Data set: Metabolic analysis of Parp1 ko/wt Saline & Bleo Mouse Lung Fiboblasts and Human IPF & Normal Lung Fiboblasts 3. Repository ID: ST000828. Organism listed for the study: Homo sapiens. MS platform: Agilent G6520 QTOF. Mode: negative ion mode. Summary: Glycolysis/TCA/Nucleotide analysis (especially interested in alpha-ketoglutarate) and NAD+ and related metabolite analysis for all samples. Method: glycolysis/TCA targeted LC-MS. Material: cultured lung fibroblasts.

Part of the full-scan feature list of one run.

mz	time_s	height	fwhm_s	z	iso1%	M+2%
174.955	1254	1.8e3	130	-	-	-
998.022	1254	1.5e3	8	-	-	-
338.991	1254	1.0e3	16	-	-	-
208.934	1257	1.0e4	955	-	-	-
210.931	1258	4.8e3	783	-	-	-
248.972	1258	1.5e3	33	-	-	-
194.906	1260	1.7e3	86	-	-	-
234.922	1262	1.5e3	55	-	-	-
285.099	1262	1.0e3	40	-	-	-
364.884	1262	1.0e3	9	-	-	-
314.905	1268	1.0e3	28	-	-	-
257.924	1271	1.2e3	51	-	-	-
119.135	1274	1.2e3	16	-	-	-
332.913	1276	1.2e3	22	-	-	-
998.008	1277	1.4e3	8	1	31	-
306.075	1277	1.2e3	162	-	-	-
292.890	1277	1.1e3	40	-	-	-
157.122	1278	1.2e3	41	-	-	-
284.266	1282	1.2e3	82	-	-	-
209.934	1283	1.3e3	42	-	-	-
959.979	1289	1.2e3	79	-	-	-
691.969	1292	1.1e3	10	-	-	-
176.044	1292	1.0e3	32	-	-	-
209.933	1295	1.3e3	45	-	-	-
191.019	1295	1.2e3	17	-	-	-
691.976	1297	2.4e3	12	-	-	-
896.015	1297	2.3e3	6	-	-	-
1176.233	1297	1.7e3	32	-	-	-
1042.040	1297	1.6e3	68	-	-	-
827.984	1297	1.5e3	7	-	-	-
983.997	1297	1.4e3	21	-	-	-
968.000	1297	1.3e3	318	-	-	-
272.883	1299	1.0e3	25	-	-	-
257.924	1300	1.4e3	36	-	-	-
233.921	1303	1.2e3	10	-	-	-
261.057	1307	1.3e3	74	-	-	-
234.922	1310	1.6e3	21	-	-	-
116.968	1311	1.1e3	12	-	-	-
191.018	1312	1.2e3	22	-	-	-
984.006	1316	1.3e3	66	-	-	-
314.904	1316	1.3e3	47	-	-	-
234.921	1319	1.5e3	19	-	-	-
248.970	1319	1.1e3	19	-	-	-
605.997	1322	1.4e3	25	-	-	-
292.889	1324	1.4e3	4	-	-	-
119.136	1329	1.0e3	9	-	-	-
217.003	1330	2.9e3	8	-	-	-
191.016	1335	1.0e3	5	-	-	-
209.932	1337	1.5e3	11	-	-	-
984.013	1337	1.1e3	12	-	-	-
285.097	1337	1.1e3	51	-	-	-
311.909	1337	1.0e3	69	-	-	-
249.039	1338	1.3e3	11	-	-	-
191.020	1348	1.2e3	31	-	-	-
261.059	1349	1.1e3	8	-	-	-
119.135	1350	1.1e3	45	-	-	-
396.863	1352	1.2e3	204	-	-	-
157.123	1357	1.2e3	139	-	-	-
984.000	1357	1.2e3	53	-	-	-
335.901	1358	1.0e3	102	-	-	-
332.915	1361	1.5e3	135	-	-	-
176.045	1362	1.1e3	71	-	-	-
234.922	1365	1.6e3	49	-	-	-
306.077	1366	1.1e3	16	-	-	-
827.985	1367	1.0e3	59	-	-	-
156.944	1368	1.1e3	48	-	-	-
209.934	1369	1.2e3	49	-	-	-
174.955	1371	2.2e3	106	-	-	-
155.948	1371	1.2e3	10	-	-	-
314.905	1374	1.8e3	106	-	-	-
276.931	1375	1.0e3	62	-	-	-
217.002	1376	3.3e3	316	-	-	-
173.957	1380	2.5e3	145	-	-	-
259.919	1381	1.3e3	154	-	-	-
155.946	1383	1.4e3	109	-	-	-
256.235	1383	1.2e3	53	-	-	-
306.073	1383	1.0e3	19	-	-	-
312.907	1385	3.3e3	350	-	-	-
311.909	1385	1.0e3	29	-	-	-
234.920	1388	1.2e3	26	-	-	-
233.925	1389	1.2e3	14	-	-	-
256.233	1392	1.0e3	8	-	-	-
258.920	1393	5.6e3	381	-	-	-
209.933	1393	1.4e3	224	-	-	-
330.917	1397	3.0e3	386	-	-	-
191.019	1397	1.0e3	53	-	-	-
1031.014	1399	1.4e3	886	-	-	-
156.944	1405	1.1e3	31	-	-	-
313.907	1406	1.0e3	96	-	-	-
174.955	1410	2.8e3	53	-	-	-
176.043	1413	1.0e3	11	-	-	-
257.925	1414	1.2e3	8	-	-	-
337.896	1415	1.1e3	23	-	-	-
249.037	1418	1.4e3	119	-	-	-
256.235	1419	1.3e3	82	-	-	-
119.135	1419	1.0e3	19	-	-	-
984.003	1419	1.0e3	28	-	-	-
292.890	1420	1.2e3	127	-	-	-
194.904	1424	1.1e3	10	-	-	-
156.943	1426	1.3e3	10	-	-	-
311.907	1430	1.0e3	7	-	-	-
257.923	1431	1.7e3	84	-	-	-
173.957	1432	2.5e3	46	-	-	-
234.921	1436	1.2e3	36	-	-	-
807.988	1437	2.9e3	7	-	-	-
305.023	1437	1.0e3	6	-	-	-
194.905	1441	1.0e3	38	-	-	-
984.006	1442	1.1e3	36	-	-	-
119.135	1443	1.1e3	66	-	-	-
257.924	1449	1.6e3	48	-	-	-
959.981	1454	1.8e3	11	-	-	-
285.101	1465	1.0e3	18	-	-	-
337.898	1466	1.2e3	44	-	-	-
249.039	1467	1.3e3	13	-	-	-
335.900	1467	1.1e3	52	-	-	-
336.897	1469	3.5e3	354	-	-	-
259.920	1471	1.2e3	83	-	-	-
285.097	1473	1.0e3	23	-	-	-
261.057	1477	1.5e3	169	-	-	-
155.946	1478	1.3e3	98	-	-	-
332.913	1479	1.6e3	122	-	-	-
233.923	1479	1.4e3	133	-	-	-
311.909	1479	1.0e3	49	-	-	-
276.930	1490	1.0e3	48	-	-	-
194.904	1491	1.2e3	9	-	-	-
292.890	1493	1.2e3	67	-	-	-
249.040	1493	1.1e3	13	-	-	-
288.909	1494	1.7e3	167	-	-	-
984.006	1497	1.0e3	39	-	-	-
335.901	1498	1.1e3	26	-	-	-
119.135	1500	1.0e3	6	-	-	-
249.036	1506	1.3e3	47	-	-	-
259.917	1508	1.2e3	10	-	-	-
119.135	1517	1.0e3	14	-	-	-
332.916	1520	1.3e3	16	-	-	-
292.888	1520	1.2e3	22	-	-	-
314.905	1521	1.5e3	90	1	17	-
959.977	1521	1.1e3	48	-	-	-
233.923	1532	1.3e3	100	-	-	-
998.009	1533	1.3e3	15	-	-	-
249.037	1534	1.6e3	25	-	-	-
136.936	1536	2.9e3	314	-	-	-
311.911	1537	1.1e3	19	-	-	-
984.005	1539	1.2e3	28	-	-	-
259.919	1545	1.3e3	32	-	-	-
691.974	1549	1.6e3	15	-	-	-
292.891	1550	1.2e3	15	-	-	-
256.237	1550	1.2e3	5	-	-	-
234.921	1553	1.3e3	102	-	-	-
257.923	1554	1.6e3	126	-	-	-
119.135	1554	1.0e3	48	-	-	-
116.965	1561	1.1e3	9	-	-	-
193.053	1564	1.1e3	23	-	-	-
157.122	1564	1.0e3	34	-	-	-
314.902	1575	1.2e3	4	-	-	-
276.932	1578	1.1e3	33	-	-	-
234.918	1583	1.2e3	7	-	-	-
984.011	1584	1.2e3	28	-	-	-
959.981	1584	1.1e3	73	-	-	-
996.282	1584	1.0e3	10	-	-	-
314.904	1585	1.2e3	31	-	-	-
288.909	1591	1.5e3	26	-	-	-
249.037	1595	1.7e3	60	-	-	-
331.915	1595	1.0e3	13	-	-	-
285.098	1598	1.4e3	98	-	-	-
173.957	1600	3.0e3	139	-	-	-
908.052	1600	1.8e3	83	-	-	-
119.136	1600	1.1e3	26	-	-	-
1062.017	1601	2.7e3	554	-	-	-
157.123	1603	1.0e3	7	-	-	-
156.945	1605	1.4e3	179	-	-	-
234.921	1606	1.1e3	34	-	-	-
154.946	1610	1.2e4	360	-	-	-
174.955	1612	2.9e3	188	-	-	-
343.071	1614	1.3e3	20	-	-	-
967.993	1614	1.1e3	14	-	-	-
172.957	1615	2.3e4	403	-	-	-
155.946	1615	1.6e3	148	-	-	-
312.909	1615	1.2e3	12	-	-	-
209.933	1617	1.1e3	34	-	-	-
312.905	1617	1.1e3	18	-	-	-
433.293	1625	1.2e3	45	-	-	-
235.181	1631	2.7e3	86	-	-	-
119.134	1632	1.0e3	8	-	-	-
1176.246	1632	1.0e3	21	-	-	-
487.283	1633	1.7e3	53	-	-	-
227.201	1637	1.3e3	34	-	-	-
351.218	1638	1.1e3	29	-	-	-
241.217	1639	2.3e3	95	-	-	-
256.236	1640	5.7e3	98	-	-	-
325.183	1641	1.1e3	41	-	-	-
311.168	1642	3.5e3	152	-	-	-
293.177	1642	2.2e3	43	-	-	-
208.070	1642	1.2e3	79	-	-	-
285.099	1643	1.7e3	43	-	-	-
193.053	1644	1.3e3	60	-	-	-
253.216	1646	1.1e3	27	-	-	-
249.034	1652	2.7e3	12	-	-	-
176.047	1654	1.3e3	9	-	-	-
217.002	1669	2.8e3	22	-	-	-
330.919	1673	1.3e3	78	-	-	-
234.924	1674	1.2e3	16	-	-	-
209.934	1675	1.1e3	52	-	-	-
285.099	1677	2.0e3	53	-	-	-
312.907	1678	1.3e3	90	-	-	-
288.908	1679	1.8e3	129	-	-	-
248.044	1681	1.0e3	10	-	-	-
194.905	1689	1.2e3	11	-	-	-
271.153	1690	1.1e3	15	-	-	-
345.009	1694	1.4e3	11	-	-	-
880.020	1695	2.2e4	8	1	21	-
141.016	1695	1.1e4	16	1	7	-
940.000	1695	5.8e3	7	1	24	-
691.974	1695	3.9e3	7	1	18	70
305.020	1695	2.3e3	11	-	-	-
387.024	1695	1.7e3	6	-	-	-
227.200	1695	1.6e3	23	-	-	-
755.984	1695	1.4e3	8	-	-	-
347.008	1695	1.2e3	10	-	-	-
201.039	1695	1.2e3	7	-	-	-
116.970	1695	1.1e3	42	-	-	-
469.019	1695	1.1e3	6	-	-	-
427.012	1695	1.0e3	6	-	-	-
223.020	1695	1.0e3	30	-	-	-
996.011	1696	3.8e5	6	1	22	4
119.036	1696	3.5e5	7	1	8	-
805.985	1696	3.4e5	6	1	17	2
1040.038	1696	2.9e5	6	1	26	5
705.990	1696	4.0e4	6	1	16	-
727.993	1696	3.7e4	6	1	14	-
982.995	1696	3.2e4	6	1	17	4
966.995	1696	2.7e4	7	1	21	4
896.016	1696	2.5e4	6	1	20	5
827.985	1696	1.2e4	6	1	17	-
855.976	1696	1.0e4	7	1	19	29
1176.233	1696	6.7e3	6	1	38	10
978.973	1696	4.0e3	6	-	-	-
959.989	1696	3.9e3	7	1	20	-
785.978	1696	3.6e3	5	-	-	-
1046.007	1696	2.7e3	6	-	-	-
357.931	1696	2.6e3	6	-	-	-
603.956	1696	2.5e3	6	-	-	-
481.963	1696	2.3e3	6	-	-	-
171.138	1696	2.3e3	14	-	-	-
1092.139	1696	2.2e3	8	-	-	-
796.020	1696	2.0e3	7	-	-	-
1020.029	1696	2.0e3	4	-	-	-
303.232	1696	2.0e3	6	-	-	-
889.019	1696	1.9e3	6	-	-	-
999.012	1696	1.9e3	7	-	-	-
253.216	1696	1.8e3	20	-	-	-
284.266	1696	1.8e3	9	-	-	-
909.993	1696	1.7e3	5	-	-	-
593.980	1696	1.7e3	10	-	-	-
882.995	1696	1.7e3	5	1	44	-
1008.003	1696	1.6e3	7	-	-	-
1174.218	1696	1.3e3	5	-	-	-
1034.987	1696	1.3e3	15	-	-	-
938.993	1696	1.1e3	5	-	-	-
242.175	1696	1.1e3	10	-	-	-
581.956	1697	7.2e3	5	-	-	-
605.997	1697	5.4e3	7	-	-	-
262.063	1697	3.8e3	7	-	-	-
469.944	1697	1.3e3	7	-	-	-
234.922	1697	1.1e3	15	-	-	-
725.524	1697	1.1e3	9	-	-	-
305.246	1698	2.9e3	7	-	-	-
293.177	1698	2.3e3	150	-	-	-
281.247	1698	1.9e3	17	1	25	-
265.147	1707	1.1e3	97	-	-	-
325.017	1713	1.0e3	56	-	-	-
134.895	1714	1.3e3	12	-	-	-
173.958	1714	1.1e3	10	-	-	-
174.955	1716	1.4e3	25	-	-	-
285.099	1718	2.6e3	29	1	20	-
249.034	1719	3.7e3	86	-	-	-
261.058	1720	2.6e3	7	-	-	-
136.935	1721	1.1e3	46	-	-	-
248.039	1722	1.1e3	10	-	-	-
235.181	1725	1.7e3	12	-	-	-
234.921	1725	1.3e3	14	-	-	-
227.200	1725	1.1e3	5	-	-	-
261.056	1727	2.6e3	29	-	-	-
263.052	1727	1.1e3	12	-	-	-
227.202	1730	1.2e3	7	-	-	-
173.957	1732	1.2e3	96	-	-	-
263.053	1734	1.3e3	12	-	-	-
312.907	1734	1.0e3	24	-	-	-
261.058	1740	2.3e3	12	1	30	-
235.180	1748	1.6e3	126	-	-	-
227.200	1758	1.2e3	13	-	-	-
194.906	1759	1.4e3	67	-	-	-
208.071	1760	1.4e3	167	-	-	-
263.050	1761	1.3e3	20	-	-	-
330.917	1763	1.3e3	54	-	-	-
194.907	1767	1.4e3	5	-	-	-
157.122	1769	2.3e3	126	-	-	-
217.004	1771	2.5e3	9	-	-	-
116.971	1777	1.0e3	14	-	-	-
176.044	1779	1.9e3	311	-	-	-
134.894	1779	1.6e3	141	-	-	-
311.167	1785	2.3e3	64	-	-	-
143.107	1787	1.4e3	180	-	-	-
312.907	1788	1.2e3	104	-	-	-
253.217	1792	1.3e3	83	-	-	-
227.201	1795	1.6e3	155	-	-	-
194.906	1797	1.8e3	41	-	-	-
263.055	1801	1.2e3	15	-	-	-
284.269	1805	1.3e3	7	-	-	-
807.988	1809	1.8e3	33	-	-	-
978.977	1810	1.0e3	152	-	-	-
194.905	1814	1.5e3	16	-	-	-
173.958	1814	1.1e3	17	-	-	-
249.032	1816	4.0e3	34	-	-	-
330.919	1817	1.2e3	62	-	-	-
121.031	1818	1.2e3	49	-	-	-
241.216	1824	2.0e3	23	-	-	-
171.137	1829	1.6e3	47	-	-	-
248.042	1833	1.3e3	154	-	-	-
116.971	1835	1.3e3	39	-	-	-
176.043	1839	1.5e3	7	-	-	-
194.907	1841	1.4e3	39	-	-	-
174.955	1841	1.1e3	36	-	-	-
263.056	1842	1.1e3	17	-	-	-
856.979	1846	1.2e3	107	-	-	-
253.217	1847	1.1e3	45	-	-	-
284.266	1852	1.5e3	64	-	-	-
253.216	1853	1.3e3	72	1	21	-
258.920	1860	1.9e3	166	-	-	-
435.082	1861	1.0e3	113	-	-	-
116.969	1865	1.1e3	19	-	-	-
330.917	1868	1.1e3	37	-	-	-
194.905	1869	1.8e3	81	-	-	-
241.217	1869	1.7e3	46	-	-	-
235.179	1873	1.3e3	48	-	-	-
856.979	1875	1.3e3	146	-	-	-
241.214	1877	1.2e3	7	-	-	-
263.053	1879	1.3e3	73	-	-	-
286.911	1880	1.7e3	42	-	-	-
248.042	1880	1.4e3	50	-	-	-
194.908	1880	1.2e3	14	-	-	-
121.033	1881	1.0e3	69	-	-	-
241.217	1885	1.4e3	11	-	-	-
435.077	1888	1.1e3	13	-	-	-
311.169	1889	1.4e3	16	-	-	-
116.971	1892	1.1e3	28	-	-	-
284.267	1899	1.7e3	36	-	-	-
248.044	1903	1.2e3	33	-	-	-
241.218	1906	1.5e3	11	-	-	-
248.041	1911	1.4e3	19	-	-	-
116.970	1915	1.1e3	17	-	-	-
1007.996	1915	1.1e3	19	-	-	-
330.916	1916	1.1e3	24	-	-	-
311.168	1923	1.1e3	76	-	-	-
136.892	1925	1.1e3	33	-	-	-
435.081	1925	1.1e3	54	-	-	-
150.935	1926	1.0e3	9	-	-	-
288.907	1932	1.0e3	68	-	-	-
116.971	1936	1.1e3	30	-	-	-
171.137	1940	1.6e3	116	-	-	-
194.904	1942	1.3e3	13	-	-	-
235.178	1942	1.2e3	14	-	-	-
605.993	1943	1.6e3	9	-	-	-
1005.970	1943	1.5e3	271	-	-	-
116.974	1943	1.2e3	11	-	-	-
143.106	1945	1.4e3	95	-	-	-
728.995	1945	1.3e3	151	-	-	-
194.905	1946	1.3e3	49	-	-	-
330.917	1948	1.1e3	80	-	-	-
312.906	1952	1.0e3	25	-	-	-
285.100	1955	2.8e3	267	-	-	-
263.053	1955	1.4e3	36	-	-	-
253.216	1958	1.2e3	67	-	-	-
248.042	1970	1.4e3	52	-	-	-
116.971	1981	1.1e3	28	-	-	-
208.070	1983	1.6e3	211	-	-	-
227.200	1988	1.4e3	32	-	-	-
235.180	1991	1.3e3	67	-	-	-
241.216	1994	1.5e3	29	-	-	-
227.199	2001	1.2e3	6	-	-	-
263.054	2006	1.3e3	38	-	-	-
284.269	2009	1.3e3	6	-	-	-
281.248	2015	1.6e3	53	-	-	-
263.051	2017	1.3e3	13	-	-	-
248.042	2019	1.4e3	33	-	-	-
194.905	2021	1.5e3	50	-	-	-
293.178	2023	1.0e3	41	-	-	-
284.266	2028	1.4e3	154	-	-	-
263.055	2033	1.3e3	16	-	-	-
235.180	2034	1.3e3	77	-	-	-
435.081	2036	1.2e3	87	-	-	-
253.215	2041	1.1e3	31	-	-	-
194.907	2048	1.5e3	12	-	-	-
263.051	2050	1.4e3	7	-	-	-
728.998	2050	1.2e3	7	-	-	-
116.971	2050	1.1e3	18	-	-	-
284.268	2065	1.3e3	18	-	-	-
116.971	2069	1.1e3	35	-	-	-
706.996	2070	1.4e3	10	-	-	-
263.053	2072	1.3e3	35	-	-	-
